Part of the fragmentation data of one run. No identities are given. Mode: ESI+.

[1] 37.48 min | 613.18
	204.091;28
	239.094;57
	241.091;22
	268.977;35
	270.974;21
	273.817;38
	285.009;67
	286.008;35
	287.005;44
	299.061;74
	300.060;29
	301.057;49
	355.069;734
	356.069;593
	357.066;1000
	358.066;129
	371.100;37
	372.101;27
	373.093;46
	375.076;32
	579.122;40

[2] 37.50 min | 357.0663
	204.091;88
	204.175;22
	268.977;218
	269.977;244
	270.974;404
	273.817;115
	285.009;493
	286.008;582
	287.005;1000
	288.005;56
	303.019;30
	304.019;36
	305.016;67
	310.021;32
	328.031;23
	340.037;34
	341.033;46

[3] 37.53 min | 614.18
	204.095;47
	239.094;55
	241.091;27
	268.977;26
	270.974;26
	273.817;59
	285.009;60
	286.008;31
	287.005;51
	299.060;53
	300.060;33
	301.057;51
	355.069;542
	356.069;564
	357.066;1000
	358.066;414
	359.061;76
	371.099;24
	372.100;21
	373.095;44
	374.089;21
	375.076;37
	579.121;30
	580.123;36

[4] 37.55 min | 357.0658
	204.013;25
	204.090;45
	204.097;89
	204.182;22
	268.977;178
	269.977;233
	270.974;383
	271.974;48
	273.817;130
	284.078;27
	285.009;419
	286.008;568
	287.005;1000
	288.005;184
	303.019;24
	304.018;30
	305.015;84
	310.020;34
	328.032;25
	340.039;25
	341.034;50

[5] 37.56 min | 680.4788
	181.948;54
	193.961;68
	204.010;148
	204.094;573
	204.179;81
	252.300;130
	264.103;95
	265.957;70
	273.817;744
	276.287;53
	284.077;110
	303.738;64
	336.893;54
	344.301;59
	409.817;63
	418.387;92
	448.534;105
	466.799;64
	469.503;61
	481.094;56
	503.747;77
	530.894;62
	571.428;64
	645.891;141
	662.600;67
	663.451;1000

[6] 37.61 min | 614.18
	204.092;33
	239.095;46
	241.091;26
	268.978;30
	270.974;21
	273.818;40
	285.009;60
	286.008;36
	287.005;44
	299.061;54
	300.061;27
	301.057;42
	355.069;527
	356.070;522
	357.067;1000
	358.066;332
	359.061;54
	371.101;26
	372.102;24
	373.095;50
	374.085;21
	375.077;31
	579.123;33
	580.123;26

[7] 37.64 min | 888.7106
	252.289;81
	264.106;65
	265.919;58
	273.817;562
	281.247;426
	284.078;117
	307.264;84
	309.278;1000
	310.282;153
	323.794;45
	325.273;78
	352.697;46
	394.912;56
	421.031;48
	448.513;90
	584.805;62
	585.178;49
	589.000;45
	595.480;47
	603.459;83
	606.339;53
	625.190;48
	645.859;104
	652.071;48
	702.212;47
	805.838;54
	842.040;84
	869.635;54

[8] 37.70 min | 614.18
	204.099;30
	239.094;46
	241.091;20
	268.978;28
	270.975;27
	285.009;61
	286.009;31
	287.005;50
	299.061;58
	300.061;33
	301.057;44
	355.069;544
	356.070;550
	357.067;1000
	358.066;305
	359.062;39
	371.100;27
	372.101;22
	373.095;39
	374.082;21
	375.077;31
	579.123;35
	580.122;21
	595.154;23

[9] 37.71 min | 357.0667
	204.092;28
	204.101;75
	268.978;192
	269.977;250
	270.974;417
	271.974;49
	273.818;103
	284.077;20
	285.009;466
	286.009;563
	287.005;1000
	288.005;134
	303.019;28
	304.019;36
	305.016;63
	309.025;21
	310.021;25
	327.037;22
	340.037;33
	341.034;52

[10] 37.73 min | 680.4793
	204.012;86
	204.097;535
	204.181;80
	233.252;57
	240.087;55
	264.103;81
	265.966;79
	266.018;66
	266.185;55
	273.817;680
	283.922;55
	284.077;109
	352.239;61
	354.225;55
	365.307;60
	385.282;65
	435.098;61
	455.816;68
	500.804;62
	534.080;60
	536.672;55
	544.782;59
	553.108;68
	558.188;64
	568.479;55
	605.534;63
	645.855;130
	663.451;1000

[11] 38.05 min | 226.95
	51.041;21
	61.981;20
	69.066;21
	84.981;22
	86.096;66
	90.977;274
	119.942;22
	154.159;39
	158.964;329
	159.831;25
	182.154;1000
	184.985;57
	199.180;386
	204.015;45
	204.100;218
	209.163;29
	213.169;22
	214.866;25

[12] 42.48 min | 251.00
	98.984;713
	174.992;1000
	193.002;26
	203.999;31
	204.083;179
	204.167;25
	216.020;24
	244.944;21

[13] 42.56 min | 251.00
	98.984;760
	116.890;23
	145.089;23
	148.869;20
	174.992;1000
	186.874;21
	203.996;33
	204.081;189
	204.165;27

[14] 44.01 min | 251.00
	98.984;766
	148.013;20
	174.992;1000
	203.988;34
	204.073;169
	204.156;30

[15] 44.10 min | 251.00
	98.984;771
	116.995;23
	174.992;1000
	193.002;25
	203.996;35
	204.081;170
	204.166;36

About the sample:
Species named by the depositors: Bacteria
Instrument: LTQ Orbitrap
Method: LTQ Orbitrap positive mode
Material: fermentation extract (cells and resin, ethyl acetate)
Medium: ISP-2 broth with sea salt
Strain: isolate KP137
Data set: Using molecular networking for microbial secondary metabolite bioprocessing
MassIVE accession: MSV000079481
